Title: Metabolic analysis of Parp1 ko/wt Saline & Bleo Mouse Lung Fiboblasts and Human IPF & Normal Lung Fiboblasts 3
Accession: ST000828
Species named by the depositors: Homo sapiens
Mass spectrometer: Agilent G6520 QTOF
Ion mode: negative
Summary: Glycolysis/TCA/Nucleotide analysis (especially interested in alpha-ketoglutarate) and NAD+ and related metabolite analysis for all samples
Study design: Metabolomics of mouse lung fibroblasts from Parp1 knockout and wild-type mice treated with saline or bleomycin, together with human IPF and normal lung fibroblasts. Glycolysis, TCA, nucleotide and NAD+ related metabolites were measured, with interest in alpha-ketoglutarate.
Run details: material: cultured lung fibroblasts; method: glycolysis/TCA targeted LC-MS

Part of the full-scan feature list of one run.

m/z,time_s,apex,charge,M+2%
785.980,1306,1.5e3,-,-
112.895,1306,8.9e2,-,-
978.980,1306,8.3e2,-,-
989.020,1306,7.7e2,-,-
487.283,1307,9.4e2,-,-
1176.236,1309,2.1e3,1,-
223.020,1309,1.1e3,-,-
171.137,1309,8.4e2,-,-
581.951,1309,7.1e2,-,-
543.942,1311,1.0e3,-,-
505.987,1313,1.7e3,-,-
284.844,1313,1.1e3,-,-
285.099,1313,1.1e3,-,-
339.027,1313,7.3e2,-,-
325.017,1314,1.3e3,-,-
270.877,1314,1.2e3,-,-
330.908,1317,9.0e2,-,-
208.069,1317,7.3e2,-,-
286.841,1318,7.8e2,-,-
605.996,1319,1.5e3,-,-
1080.010,1319,7.7e2,-,-
978.966,1319,7.6e2,-,-
241.215,1320,1.1e3,-,-
176.045,1320,8.7e2,-,-
336.894,1321,8.9e2,-,-
236.858,1322,7.9e2,-,-
233.922,1325,1.1e3,-,-
256.235,1326,1.4e3,-,-
246.888,1328,2.0e3,-,-
270.933,1328,1.6e3,-,-
192.901,1328,1.3e3,-,-
258.920,1329,1.7e3,-,-
176.044,1329,9.3e2,-,-
959.986,1330,1.8e3,-,-
292.892,1330,9.6e2,-,-
234.921,1331,8.5e2,-,-
168.912,1332,1.2e3,-,-
248.043,1333,8.6e2,-,-
325.014,1334,7.6e2,-,-
330.911,1335,1.1e3,-,-
259.020,1335,7.8e2,-,-
306.853,1336,1.1e3,-,-
325.018,1337,1.2e3,-,-
248.971,1340,1.4e3,-,-
116.968,1340,1.2e3,-,-
807.990,1341,1.3e3,-,-
150.940,1342,7.1e2,-,-
206.866,1344,8.1e2,-,-
285.102,1345,8.9e2,-,-
230.913,1348,1.1e3,-,-
983.999,1349,1.2e3,-,-
152.937,1349,9.9e2,-,-
188.902,1350,9.8e2,-,-
241.217,1350,7.3e2,-,-
1042.040,1351,1.3e3,-,-
248.975,1351,1.2e3,-,-
306.854,1351,1.2e3,-,-
248.040,1351,8.9e2,-,-
284.844,1352,1.1e3,-,-
248.883,1354,1.4e3,-,-
210.921,1357,3.3e3,-,-
156.943,1359,8.2e2,-,-
170.909,1359,7.8e2,-,-
193.052,1360,1.0e3,-,-
192.956,1361,1.7e3,-,-
959.985,1362,1.2e3,-,-
233.923,1362,1.1e3,-,-
150.942,1362,8.7e2,-,-
128.034,1363,9.9e2,-,-
143.107,1363,8.3e2,-,-
193.055,1366,7.2e2,-,-
192.958,1367,1.3e3,-,-
292.893,1367,9.8e2,-,-
487.289,1368,7.6e2,-,-
249.035,1369,2.0e3,-,-
119.135,1370,1.1e3,-,-
284.267,1370,7.9e2,-,-
246.890,1371,2.2e3,-,-
284.264,1371,8.1e2,-,-
241.216,1372,1.0e3,-,-
191.019,1373,1.2e3,-,-
209.934,1373,8.1e2,-,-
246.888,1375,1.7e3,-,-
270.879,1379,1.3e3,-,-
1031.007,1382,1.0e3,-,-
233.921,1383,1.0e3,-,-
306.077,1384,1.4e3,-,-
248.880,1384,1.2e3,-,-
344.810,1384,7.1e2,-,-
330.911,1385,1.7e3,1,-
157.121,1385,1.1e3,-,-
857.974,1385,9.9e2,-,-
1080.008,1386,7.1e2,-,-
206.866,1387,7.2e2,-,-
229.011,1387,7.1e2,-,-
332.908,1388,7.1e2,-,-
984.008,1389,1.2e3,-,-
330.911,1391,1.3e3,-,-
806.234,1391,7.7e2,-,-
256.233,1392,1.1e3,-,-
270.932,1393,1.5e3,-,-
234.922,1395,1.3e3,-,-
292.894,1398,1.0e3,-,-
285.099,1399,1.3e3,-,-
128.035,1400,1.2e3,-,-
325.017,1400,8.1e2,-,-
807.980,1401,1.1e3,-,-
134.895,1402,8.9e2,-,-
194.939,1402,7.4e2,-,-
209.932,1405,7.6e2,-,-
292.890,1406,8.3e2,-,-
230.914,1406,8.3e2,-,-
119.135,1407,1.1e3,-,-
176.044,1407,9.2e2,-,-
581.957,1408,7.4e2,-,-
249.036,1409,1.9e3,-,-
210.926,1411,3.5e3,-,-
248.971,1411,1.3e3,-,-
256.236,1412,1.1e3,-,-
306.075,1413,1.4e3,-,-
209.934,1416,7.7e2,-,-
248.882,1418,1.2e3,-,-
176.982,1419,1.0e3,-,-
230.915,1419,8.4e2,-,-
188.900,1419,7.8e2,-,-
193.052,1422,1.1e3,-,-
261.057,1426,1.4e3,-,-
984.005,1427,9.1e2,-,-
110.897,1427,7.7e2,-,-
270.931,1428,1.4e3,-,-
288.908,1430,1.5e3,-,-
332.913,1430,1.1e3,-,-
116.965,1430,8.2e2,-,-
959.991,1433,1.4e3,-,-
248.043,1434,7.4e2,-,-
116.968,1435,9.5e2,-,-
306.077,1437,1.3e3,-,-
330.913,1439,1.8e3,-,-
194.939,1439,8.9e2,-,-
152.938,1440,1.1e3,-,-
306.856,1442,1.0e3,-,-
155.946,1443,1.3e3,-,-
256.235,1443,1.1e3,-,-
155.948,1444,1.1e3,-,-
241.217,1444,8.1e2,-,-
119.135,1447,1.1e3,-,-
605.999,1448,1.3e3,-,-
314.906,1448,1.0e3,-,-
209.932,1449,8.0e2,-,-
270.933,1450,1.1e3,-,-
982.392,1450,7.8e2,-,-
259.920,1452,1.2e3,-,-
287.909,1453,7.7e2,-,-
176.984,1454,8.0e2,-,-
174.954,1459,3.0e3,-,-
176.981,1459,7.3e2,-,-
176.045,1460,9.7e2,-,-
281.248,1460,7.9e2,-,-
155.946,1461,1.4e3,-,-
896.022,1462,1.2e3,-,-
581.955,1462,7.6e2,-,-
135.032,1464,8.0e2,-,-
960.000,1465,3.1e3,-,-
785.978,1465,2.3e3,-,-
807.988,1465,1.9e3,-,-
706.992,1465,1.7e3,-,-
1063.020,1465,8.0e2,-,-
259.922,1467,9.1e2,-,-
230.915,1467,8.5e2,-,-
116.968,1468,1.1e3,-,-
115.076,1468,7.4e2,-,-
214.915,1469,7.1e2,-,-
259.918,1472,8.8e2,-,-
192.901,1474,1.1e3,-,-
248.882,1475,1.0e3,-,-
274.050,1475,7.9e2,-,-
558.063,1477,8.2e2,-,-
984.002,1479,1.4e3,-,-
270.932,1479,1.2e3,-,-
292.890,1482,1.2e3,-,-
306.855,1482,8.8e2,-,-
209.934,1483,9.6e2,-,-
248.974,1483,8.9e2,-,-
115.075,1483,8.1e2,-,-
150.942,1483,7.5e2,-,-
191.019,1484,1.1e3,-,-
176.983,1484,9.8e2,-,-
192.957,1488,1.0e3,-,-
119.135,1488,1.0e3,-,-
212.918,1489,8.6e2,-,-
259.920,1489,8.6e2,-,-
208.071,1489,7.1e2,-,-
94.980,1491,1.1e3,-,-
116.966,1492,9.7e2,-,-
248.886,1492,7.9e2,-,-
168.914,1492,7.6e2,-,-
755.982,1493,1.0e3,-,-
1063.020,1493,8.4e2,-,-
785.977,1493,7.5e2,-,-
234.922,1494,1.4e3,-,-
